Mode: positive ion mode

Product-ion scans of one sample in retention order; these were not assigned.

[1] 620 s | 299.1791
m/z 90.9763,56;135.0029,73;162.9932,44;167.9926,46;183.0767,70;185.8834,46;216.0756,44;227.9723,58;253.1788,138;283.1894,53;297.1626,46;299.1814,1000

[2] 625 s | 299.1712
m/z 121.0619,510;132.9841,451;184.8922,431;213.0367,510;230.1248,353;243.0578,451;253.1764,1000;297.3352,470

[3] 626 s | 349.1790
m/z 104.9904,220;120.9378,147;154.9965,239;191.0813,266;218.0044,147;279.1195,156;293.1650,202;305.9555,174;309.9093,193;319.9189,156;347.1672,1000

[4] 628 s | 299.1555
m/z 91.9874,333;120.0806,349;131.0860,508;132.9920,413;241.1491,318;258.8962,254;282.2709,302;283.1714,1000
